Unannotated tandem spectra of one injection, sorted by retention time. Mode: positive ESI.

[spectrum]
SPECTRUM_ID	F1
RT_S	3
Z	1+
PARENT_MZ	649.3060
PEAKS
83.051|9
111.046|13
155.070|100
156.076|9
173.081|19
217.107|34
649.305|23

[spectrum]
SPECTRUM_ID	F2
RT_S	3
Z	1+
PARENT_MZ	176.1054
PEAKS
82.053|37
83.062|10
87.045|4
88.023|16
93.046|10
94.054|17
95.062|14
108.069|21
134.071|47
135.079|100
136.084|5
149.073|5
153.091|10
161.084|5
163.113|4
176.106|74

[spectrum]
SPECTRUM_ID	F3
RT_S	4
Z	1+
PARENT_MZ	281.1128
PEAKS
89.060|29
107.072|37
147.056|7
175.053|18
193.098|27
219.076|100
220.079|19
237.087|44
238.093|5

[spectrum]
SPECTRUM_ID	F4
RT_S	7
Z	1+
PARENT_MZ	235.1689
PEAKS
87.045|6
101.061|4
103.077|5
141.989|4
154.023|4
179.109|23
193.100|10
217.984|5
235.173|100

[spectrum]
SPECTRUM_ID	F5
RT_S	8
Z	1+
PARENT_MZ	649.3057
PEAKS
83.050|9
111.046|10
127.077|4
129.056|4
155.070|100
156.076|8
173.081|24
217.107|25
389.187|4
649.307|19

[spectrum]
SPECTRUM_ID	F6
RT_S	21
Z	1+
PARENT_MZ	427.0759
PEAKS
98.976|17
116.988|10
136.062|16
143.001|15
158.997|19
161.012|16
170.996|12
177.007|23
189.010|11
201.007|48
219.017|46
243.017|64
261.028|55
279.038|100
297.049|43
307.033|53
321.049|63
367.055|16

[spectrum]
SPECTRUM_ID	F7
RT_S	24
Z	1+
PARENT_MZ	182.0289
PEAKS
113.964|41
116.966|14
130.982|18
131.974|22
141.958|7
144.997|14
156.997|7
159.013|100
159.969|11
160.013|11

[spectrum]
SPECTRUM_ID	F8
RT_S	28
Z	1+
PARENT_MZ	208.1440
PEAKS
149.071|24
160.063|5
175.051|9
175.086|55
176.090|7
192.077|43
193.080|16
193.097|100
194.100|13

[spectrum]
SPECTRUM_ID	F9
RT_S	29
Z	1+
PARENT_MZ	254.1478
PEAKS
89.061|6
103.077|7
149.073|16
175.089|18
178.100|6
192.077|45
193.082|6
193.100|18
195.141|5
209.106|49
210.109|7
210.127|5
213.922|11
219.113|37
220.119|7
236.140|20
237.127|14
254.150|100

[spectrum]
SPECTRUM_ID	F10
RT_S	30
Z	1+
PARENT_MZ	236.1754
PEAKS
84.961|5
88.076|80
89.080|5
149.071|29
155.070|8
163.030|5
169.933|10
176.082|19
183.912|11
193.110|7
201.923|13
203.939|9
207.136|100
208.140|12
213.922|48
214.927|5
231.933|9
236.175|62

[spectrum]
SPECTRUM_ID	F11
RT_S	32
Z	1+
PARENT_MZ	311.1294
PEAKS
109.037|4
205.043|29
207.040|9
222.193|4
248.002|5
266.014|17
288.931|8
311.129|100

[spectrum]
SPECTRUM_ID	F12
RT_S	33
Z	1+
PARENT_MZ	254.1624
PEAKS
89.060|21
103.077|9
107.072|10
149.071|100
150.076|5
192.076|66
193.082|9
193.100|39
195.141|9
209.106|57
210.108|5
213.922|20
219.116|8
231.937|6
237.059|7

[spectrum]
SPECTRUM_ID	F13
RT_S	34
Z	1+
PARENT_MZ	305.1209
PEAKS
75.966|1
100.077|4
114.122|2
114.129|7
115.913|2
155.072|3
173.082|3
174.114|3
202.146|3
215.905|2
241.139|2
253.884|12
259.019|2
263.909|4
305.121|100

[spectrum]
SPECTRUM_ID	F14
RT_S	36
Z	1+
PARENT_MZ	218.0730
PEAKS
83.050|11
84.961|7
87.045|7
101.061|8
111.044|37
114.093|7
129.055|14
149.073|7
155.072|58
156.076|11
172.954|10
173.081|47
174.087|9
188.097|6
194.943|32
200.046|39
201.049|11
218.073|100

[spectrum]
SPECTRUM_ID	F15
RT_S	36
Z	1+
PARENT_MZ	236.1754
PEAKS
84.961|6
88.076|20
148.089|5
149.071|14
155.070|10
163.030|6
169.933|14
183.912|14
193.099|6
201.926|21
203.941|13
207.136|100
208.140|15
213.922|74
214.927|6
219.936|7
231.933|14
236.175|67

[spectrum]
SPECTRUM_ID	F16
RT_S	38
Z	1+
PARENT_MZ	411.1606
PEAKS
217.069|63
218.073|8
411.162|100

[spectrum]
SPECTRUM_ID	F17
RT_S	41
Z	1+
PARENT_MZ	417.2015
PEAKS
149.072|5
155.073|12
192.076|100
193.083|11
209.106|54
210.109|7
217.110|7

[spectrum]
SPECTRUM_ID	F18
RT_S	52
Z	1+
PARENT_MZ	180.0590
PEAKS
111.969|17
116.966|8
121.066|4
123.092|5
124.051|5
128.988|4
129.980|8
129.989|4
130.982|29
139.125|3
139.982|6
156.983|4
157.975|4
158.977|27
163.050|12
174.985|26
176.981|12
180.059|100

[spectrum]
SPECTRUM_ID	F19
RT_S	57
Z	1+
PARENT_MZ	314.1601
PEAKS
106.066|6
123.092|100
124.097|7
149.061|13
149.073|30
166.100|10
216.127|14

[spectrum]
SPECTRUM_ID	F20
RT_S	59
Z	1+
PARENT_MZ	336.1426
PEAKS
214.062|10
217.156|2
291.079|2
294.990|2
336.142|100

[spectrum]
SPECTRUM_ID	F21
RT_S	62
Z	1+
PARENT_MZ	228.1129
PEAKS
84.960|31
102.971|6
155.976|5
188.082|13
190.950|4
192.911|25
200.043|26
208.959|67
210.921|29
213.066|5
214.058|100
220.908|5

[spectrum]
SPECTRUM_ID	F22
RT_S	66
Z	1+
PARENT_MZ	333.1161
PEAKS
135.120|3
140.068|20
148.754|3
187.364|3
268.362|3
333.115|100

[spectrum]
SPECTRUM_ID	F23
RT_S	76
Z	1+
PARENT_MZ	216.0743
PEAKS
83.050|10
87.045|3
89.061|6
101.061|8
111.044|36
127.076|4
129.055|18
155.070|74
173.081|56
192.951|4
193.947|5
194.943|47
199.097|7
212.957|3
216.074|100

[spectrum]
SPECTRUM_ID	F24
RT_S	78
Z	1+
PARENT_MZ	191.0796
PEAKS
80.947|5
101.060|6
105.963|12
107.960|8
111.044|6
116.966|42
133.065|9
139.982|62
140.984|6
149.071|21
154.971|5
155.072|5
163.027|6
167.977|100
168.981|10
173.081|14
175.050|8
175.087|6

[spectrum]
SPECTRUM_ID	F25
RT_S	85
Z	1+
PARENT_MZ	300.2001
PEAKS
89.061|100
90.064|5
107.072|13
133.088|73
134.090|5
149.073|66
151.088|21
177.115|22
193.100|21
194.102|5
195.126|5
214.061|17
239.151|5
240.155|5
243.089|22
255.138|14
283.174|55
284.183|6

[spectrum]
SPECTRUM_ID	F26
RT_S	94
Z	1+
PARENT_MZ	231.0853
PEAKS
84.960|15
85.030|1
87.045|2
102.971|2
120.982|2
123.093|2
149.073|2
155.976|2
164.984|2
171.068|6
174.129|4
176.940|2
192.914|8
194.945|2
208.960|8
210.924|6
214.062|8
231.089|100

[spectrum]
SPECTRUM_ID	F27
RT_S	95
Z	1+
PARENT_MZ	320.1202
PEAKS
129.053|28
214.062|89
232.072|100
251.083|31
261.134|38
303.101|92
303.146|32

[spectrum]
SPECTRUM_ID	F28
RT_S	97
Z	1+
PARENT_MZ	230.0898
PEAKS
84.960|26
102.971|3
117.998|3
149.072|3
174.903|3
187.089|3
192.910|21
208.960|17
210.924|16
214.043|3
214.062|19
226.970|4
230.094|100

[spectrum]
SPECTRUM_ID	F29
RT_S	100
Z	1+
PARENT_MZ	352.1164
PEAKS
238.215|2
243.134|2
255.955|2
328.360|2
352.116|100

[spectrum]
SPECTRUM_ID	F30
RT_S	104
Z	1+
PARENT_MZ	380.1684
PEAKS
214.061|100
240.914|63
374.241|64

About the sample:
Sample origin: Homo sapiens
Instrument: Q Exactive
Preparation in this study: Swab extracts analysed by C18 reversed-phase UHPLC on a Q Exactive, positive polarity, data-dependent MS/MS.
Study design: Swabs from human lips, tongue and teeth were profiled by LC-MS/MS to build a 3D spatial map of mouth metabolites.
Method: C18 RP-UHPLC, Q Exactive, positive mode
Material: mouth swab
Title: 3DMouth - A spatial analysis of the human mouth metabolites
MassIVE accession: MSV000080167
